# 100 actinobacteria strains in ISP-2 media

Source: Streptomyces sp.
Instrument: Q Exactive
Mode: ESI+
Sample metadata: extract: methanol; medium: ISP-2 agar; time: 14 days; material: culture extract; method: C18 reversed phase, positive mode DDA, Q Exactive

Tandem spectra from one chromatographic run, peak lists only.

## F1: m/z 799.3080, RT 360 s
{"masses": [459.072, 799.309, 413.067, 445.057, 399.052, 441.062, 460.075, 427.046, 446.060, 414.070, 145.097, 654.235, 341.243],
 "heights": [999, 741, 557, 524, 229, 155, 120, 81, 54, 50, 33, 32, 30]}

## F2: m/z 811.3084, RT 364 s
{"masses": [459.072, 811.309, 413.067, 441.062, 460.075, 414.070, 445.056, 793.299],
 "heights": [999, 565, 528, 158, 118, 58, 41, 32]}

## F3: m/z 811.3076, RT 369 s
{"masses": [459.072, 811.308, 413.067, 445.057, 441.062, 460.075, 399.051, 414.070, 793.297, 353.244],
 "heights": [999, 551, 464, 184, 147, 112, 98, 58, 45, 31]}

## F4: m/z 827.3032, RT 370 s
{"masses": [459.072, 413.067, 827.304, 441.062, 460.075, 414.070],
 "heights": [999, 528, 423, 181, 100, 48]}

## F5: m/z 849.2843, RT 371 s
{"masses": [849.285, 391.220, 481.054, 373.210, 392.224, 375.225, 459.071, 391.247, 419.054, 481.087, 482.058],
 "heights": [999, 268, 127, 30, 23, 20, 12, 9, 9, 9, 9]}

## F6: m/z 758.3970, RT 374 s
{"masses": [335.233, 129.102, 353.244, 332.124, 155.082, 371.254, 100.076, 406.161, 156.102, 336.236, 307.238, 354.247, 350.135, 388.150],
 "heights": [999, 702, 500, 250, 201, 199, 154, 116, 111, 94, 67, 55, 48, 32]}

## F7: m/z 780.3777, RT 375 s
{"masses": [780.379, 375.226, 428.144, 376.229, 393.222, 706.341, 429.146, 195.111],
 "heights": [999, 413, 143, 38, 20, 20, 14, 13]}

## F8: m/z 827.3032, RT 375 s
{"masses": [459.072, 413.067, 827.304, 441.062, 445.057, 460.075, 399.052, 414.070],
 "heights": [999, 538, 451, 179, 137, 118, 70, 49]}

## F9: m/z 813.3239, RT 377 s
{"masses": [459.072, 813.324, 413.067, 441.062, 460.075, 414.070],
 "heights": [999, 572, 499, 157, 108, 50]}

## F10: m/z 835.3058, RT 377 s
{"masses": [835.306, 377.241, 481.055, 361.246, 378.244, 359.230, 482.057, 419.053, 379.257, 453.060, 364.012, 464.051, 395.252, 437.066, 420.059, 731.273, 687.126, 362.250, 375.224, 485.752],
 "heights": [999, 162, 161, 24, 20, 19, 14, 10, 8, 7, 7, 7, 7, 6, 6, 5, 5, 5, 5, 5]}

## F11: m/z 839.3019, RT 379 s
{"masses": [459.072, 413.067, 839.303, 445.056, 441.061, 399.051, 460.076, 579.534, 414.069, 427.046, 381.239],
 "heights": [999, 515, 497, 270, 168, 136, 78, 73, 57, 53, 33]}

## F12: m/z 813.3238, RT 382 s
{"masses": [459.072, 813.324, 413.067, 441.062, 460.075, 445.057, 414.070, 399.051, 795.313],
 "heights": [999, 592, 502, 151, 104, 86, 46, 41, 35]}

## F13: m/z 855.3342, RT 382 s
{"masses": [459.072, 855.334, 413.067, 441.061, 460.075, 837.324, 414.070, 397.270],
 "heights": [999, 555, 504, 144, 118, 66, 47, 32]}

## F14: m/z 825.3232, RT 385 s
{"masses": [459.072, 825.324, 413.067, 441.062, 460.076, 445.057, 399.051, 414.070, 367.259, 807.313, 415.083],
 "heights": [999, 550, 500, 171, 118, 114, 66, 43, 36, 33, 32]}

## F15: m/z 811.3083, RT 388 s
{"masses": [459.072, 413.067, 811.308, 441.062, 460.075, 414.071, 793.298],
 "heights": [999, 572, 468, 157, 134, 55, 32]}

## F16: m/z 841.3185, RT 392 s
{"masses": [459.072, 413.067, 841.319, 441.062, 460.075, 414.070],
 "heights": [999, 536, 463, 186, 100, 47]}

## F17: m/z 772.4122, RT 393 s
{"masses": [349.249, 129.102, 367.259, 332.124, 155.081, 100.076, 385.270, 156.102, 350.252, 406.161, 321.254, 368.263, 350.135, 388.151, 205.061],
 "heights": [999, 826, 528, 298, 222, 192, 160, 126, 108, 101, 71, 64, 49, 32, 30]}

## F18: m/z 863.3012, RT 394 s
{"masses": [863.301, 405.236, 481.054, 406.240, 123.042, 459.075, 283.019, 123.080, 419.253, 389.241, 115.075, 845.298, 459.159, 387.226, 662.992, 487.167, 419.054, 293.156, 507.722, 646.175, 193.894, 181.084],
 "heights": [999, 190, 110, 24, 17, 17, 14, 13, 12, 12, 12, 12, 12, 11, 11, 10, 10, 10, 10, 9, 9, 9]}

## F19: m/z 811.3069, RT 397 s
{"masses": [459.072, 413.067, 811.308, 460.075, 441.061, 414.070, 415.083],
 "heights": [999, 532, 450, 127, 126, 60, 31]}

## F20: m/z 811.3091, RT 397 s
{"masses": [459.072, 413.067, 811.309, 441.062, 460.075, 414.070, 793.298, 666.235],
 "heights": [999, 504, 438, 136, 110, 44, 40, 31]}

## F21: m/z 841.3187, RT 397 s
{"masses": [459.072, 841.319, 445.057, 413.067, 399.051, 441.061, 460.076, 427.047, 446.060, 414.070, 383.255, 823.310],
 "heights": [999, 623, 504, 497, 244, 193, 95, 87, 59, 58, 32, 31]}

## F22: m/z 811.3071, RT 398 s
{"masses": [459.072, 413.067, 811.308, 441.062, 460.076, 414.070, 445.057],
 "heights": [999, 557, 469, 154, 130, 89, 51]}

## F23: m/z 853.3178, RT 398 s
{"masses": [459.072, 413.067, 853.319, 441.062, 460.075, 414.070],
 "heights": [999, 514, 405, 179, 119, 53]}

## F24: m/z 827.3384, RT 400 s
{"masses": [459.072, 827.340, 413.067, 445.057, 441.062, 399.051, 460.075, 414.070, 427.047, 811.310, 809.327, 446.059],
 "heights": [999, 710, 469, 196, 145, 107, 72, 52, 49, 48, 37, 31]}

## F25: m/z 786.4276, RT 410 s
{"masses": [363.264, 129.102, 381.275, 332.124, 155.081, 100.076, 399.285, 156.102, 406.161, 364.268, 335.269, 382.277, 350.135, 123.080],
 "heights": [999, 854, 528, 271, 215, 180, 146, 118, 110, 108, 83, 58, 53, 30]}

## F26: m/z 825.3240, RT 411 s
{"masses": [459.072, 413.067, 825.324, 441.062, 460.075, 445.056, 414.070, 565.518],
 "heights": [999, 518, 449, 141, 96, 43, 38, 32]}

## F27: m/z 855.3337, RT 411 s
{"masses": [459.072, 413.067, 855.334, 441.062, 460.075, 414.070],
 "heights": [999, 534, 441, 175, 100, 53]}

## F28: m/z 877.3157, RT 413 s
{"masses": [877.316, 419.251, 481.054, 283.019, 420.255, 401.242, 403.257, 859.304, 123.080, 594.554, 123.042, 313.274, 482.058, 768.607, 284.021, 773.082, 829.721, 239.090, 522.081, 483.071, 386.174, 459.073],
 "heights": [999, 250, 127, 53, 34, 29, 22, 18, 17, 15, 13, 12, 12, 12, 12, 12, 11, 11, 11, 11, 11, 11]}

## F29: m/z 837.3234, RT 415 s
{"masses": [459.072, 837.324, 413.067, 441.062, 460.075, 445.056, 399.050, 414.070, 123.080, 577.519, 692.252],
 "heights": [999, 463, 460, 135, 97, 86, 54, 42, 36, 34, 30]}

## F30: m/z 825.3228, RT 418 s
{"masses": [445.057, 825.324, 399.051, 459.072, 427.046, 413.067, 446.059, 565.520, 400.055, 441.062, 807.313, 381.275],
 "heights": [999, 560, 548, 202, 153, 117, 96, 47, 44, 43, 41, 31]}

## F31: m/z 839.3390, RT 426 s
{"masses": [459.072, 413.067, 839.340, 579.535, 441.062, 460.075, 414.070, 821.332, 123.080, 381.274],
 "heights": [999, 494, 478, 195, 158, 110, 60, 33, 31, 31]}

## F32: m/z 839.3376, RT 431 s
{"masses": [459.072, 413.067, 839.340, 579.535, 441.062, 460.075, 414.070, 381.275],
 "heights": [999, 531, 460, 166, 163, 111, 50, 37]}

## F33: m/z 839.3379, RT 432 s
{"masses": [459.072, 413.067, 839.339, 579.535, 441.062, 460.075, 414.069, 821.328, 381.275],
 "heights": [999, 504, 458, 238, 154, 131, 45, 39, 34]}

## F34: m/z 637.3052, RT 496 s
{"masses": [581.243, 525.180, 582.246, 637.305, 393.086, 469.118, 526.183, 337.023],
 "heights": [999, 520, 157, 119, 91, 65, 57, 52]}

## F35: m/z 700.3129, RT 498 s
{"masses": [659.287, 660.291, 700.314],
 "heights": [999, 205, 183]}

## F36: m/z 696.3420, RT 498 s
{"masses": [581.243, 637.306, 525.180, 582.246, 638.308],
 "heights": [999, 372, 240, 177, 82]}

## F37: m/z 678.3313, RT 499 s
{"masses": [581.243, 525.180, 637.305, 582.246, 638.309, 526.183, 393.086],
 "heights": [999, 300, 245, 177, 48, 43, 41]}

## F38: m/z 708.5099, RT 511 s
{"masses": [551.328, 607.391, 495.266, 663.453, 608.395, 552.332, 496.269, 664.457, 439.204, 566.485],
 "heights": [999, 761, 523, 215, 177, 164, 96, 64, 44, 37]}

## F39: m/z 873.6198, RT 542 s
{"masses": [455.313, 441.298, 456.317, 442.301, 315.157, 496.341],
 "heights": [999, 892, 124, 104, 51, 41]}

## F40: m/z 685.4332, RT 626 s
{"masses": [685.432, 123.042, 181.084, 137.057, 267.121, 371.314, 572.424, 496.262, 323.147, 556.731, 599.099, 426.936, 134.150, 160.971, 120.858, 161.092],
 "heights": [999, 190, 106, 106, 93, 68, 65, 64, 64, 59, 56, 56, 54, 51, 49, 49]}

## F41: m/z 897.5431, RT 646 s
{"masses": [286.990, 897.544, 305.001, 328.017, 287.994],
 "heights": [999, 428, 45, 41, 37]}

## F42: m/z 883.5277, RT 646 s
{"masses": [286.990, 883.528, 305.001, 328.017, 287.994],
 "heights": [999, 431, 52, 43, 34]}

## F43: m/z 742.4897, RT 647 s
{"masses": [699.455, 164.008, 601.479, 120.966, 579.535, 601.518, 700.460, 742.495, 331.261, 579.497, 685.442, 427.222, 602.482, 226.952, 345.276, 441.237, 587.466, 580.502, 580.541, 145.998, 619.489, 600.504],
 "heights": [999, 778, 553, 328, 315, 297, 263, 203, 198, 157, 151, 144, 142, 123, 108, 78, 68, 60, 57, 53, 51, 49]}

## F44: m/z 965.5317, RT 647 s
{"masses": [897.543, 286.990, 898.547, 308.972, 226.952, 883.525, 305.001, 896.530],
 "heights": [999, 950, 298, 123, 94, 44, 41, 39]}

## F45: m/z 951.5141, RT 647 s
{"masses": [883.527, 286.990, 884.531, 226.952, 308.972, 905.623, 905.286, 240.967, 748.519, 905.956, 305.001, 362.927, 292.998],
 "heights": [999, 812, 258, 116, 89, 80, 56, 39, 35, 34, 31, 31, 31]}
